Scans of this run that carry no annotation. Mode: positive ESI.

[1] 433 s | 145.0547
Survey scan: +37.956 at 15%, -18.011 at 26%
62.9316[100.0]
131.9639[18.7]
103.9588[14.9]
70.0689[7.5]
72.0867[3.7]
86.0140[3.7]
102.9995[3.7]
139.9017[3.7]
40.0606[3.2]
40.9838[3.2]
42.0259[3.2]
43.0193[3.2]
46.9548[3.2]
50.9349[3.2]

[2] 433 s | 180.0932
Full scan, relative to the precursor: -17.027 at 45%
43.0202[100.0]
45.0353[100.0]
56.9693[100.0]
62.9338[100.0]
96.0479[100.0]
131.9655[100.0]
134.1019[100.0]
138.0974[100.0]
41.0396[50.0]
44.0495[50.0]
57.0723[50.0]
69.0317[50.0]
70.0442[50.0]
81.0375[50.0]

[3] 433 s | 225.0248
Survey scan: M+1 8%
96.0824[100.0]
90.0180[98.7]
136.0259[32.5]
70.0666[22.4]
88.0263[17.6]
139.1265[17.6]
98.9900[14.1]
56.0544[10.6]
80.9742[10.6]
83.0039[10.6]
98.1027[10.6]
208.1920[10.6]
44.0523[7.0]
79.0572[7.0]

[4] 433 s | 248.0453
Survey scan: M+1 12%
72.0831[100.0]
137.0671[12.0]
136.0653[6.8]
70.0666[4.7]

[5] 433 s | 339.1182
181.0637[100.0]
155.0871[61.0]
72.0819[53.6]
170.0599[46.8]
256.1033[41.3]
182.0768[18.8]
247.0469[13.4]
154.0771[10.7]
131.0501[8.0]
156.0951[8.0]
183.0833[8.0]
185.0509[8.0]
257.1186[8.0]
70.0666[5.3]

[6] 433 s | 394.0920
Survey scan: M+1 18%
134.0515[100.0]
116.0377[23.1]
88.0422[13.4]
98.9844[10.0]
155.0853[10.0]
70.0289[6.7]
74.0278[6.7]
130.0561[6.7]
136.0653[6.7]
149.0666[6.7]
150.0583[6.7]
170.0581[6.7]
181.0693[6.7]
229.0253[6.7]

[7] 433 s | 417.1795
70.0666[100.0]
155.0871[50.5]
127.0890[26.0]
170.0599[26.0]
187.0772[26.0]
245.0805[26.0]
399.1615[26.0]
134.0499[17.3]
180.0911[17.3]
185.0968[17.3]
208.9632[17.3]
244.1793[17.3]
256.1505[17.3]
284.1345[17.3]

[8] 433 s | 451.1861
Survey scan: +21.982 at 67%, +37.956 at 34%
126.0581[100.0]
204.0959[82.4]
248.0973[65.9]
87.0546[49.4]
136.0653[49.4]
214.0462[49.4]
231.0674[49.4]
138.0561[32.9]
144.0765[32.9]
168.0718[32.9]
186.0771[32.9]
189.0604[32.9]
198.1013[32.9]
213.0564[32.9]

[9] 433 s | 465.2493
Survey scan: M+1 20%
262.1571[100.0]
118.0935[22.7]
126.0565[22.7]
156.0793[22.7]
158.0979[22.7]
186.0771[22.7]
204.0939[22.7]
245.1311[22.7]
41.0297[11.3]
72.0855[11.3]
117.0177[11.3]
127.9046[11.3]
130.0658[11.3]
136.0603[11.3]

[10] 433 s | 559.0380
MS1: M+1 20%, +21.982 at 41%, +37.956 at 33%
298.9971[100.0]
396.9745[36.8]
465.2428[15.1]
461.0509[11.3]
136.9404[7.5]
196.9557[7.5]
262.1503[7.5]
334.9914[7.5]
343.7263[7.5]
348.0834[7.5]
395.1705[7.5]
412.2104[7.5]
559.0334[7.5]
74.0629[3.8]

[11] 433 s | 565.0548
305.0100[100.0]
436.1128[57.3]
490.1205[40.3]
361.0765[23.5]
258.0682[14.1]
333.0983[14.1]
177.0413[9.4]
185.0471[9.4]
209.0608[9.4]
211.0303[9.4]
231.0588[9.4]
235.0278[9.4]
243.0540[9.4]
245.0717[9.4]

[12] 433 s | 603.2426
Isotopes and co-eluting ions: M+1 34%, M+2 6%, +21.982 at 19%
327.1335[100.0]
603.2410[67.3]
147.0794[12.2]
305.0149[12.2]
375.1837[12.2]
86.0961[8.2]
278.9913[8.2]
342.1387[8.2]
345.1399[8.2]
362.9081[8.2]
374.1771[8.2]
423.1880[8.2]
436.1040[8.2]
456.1783[8.2]

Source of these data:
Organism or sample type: Homo sapiens
Acquired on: ABI Sciex 6600 TripleTOF
Run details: strain: MCF-7; genotype: YEATS5 knockdown; material: breast cancer cells; chromatography: Reversed phase; ACQUITY UPLC BEH Amide (100 x 2.1mm,1.7um); sample source: MCF-7 cell
Data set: Untargeted metabolomic profile in control and YEATS4 knockdown MCF-7 cells
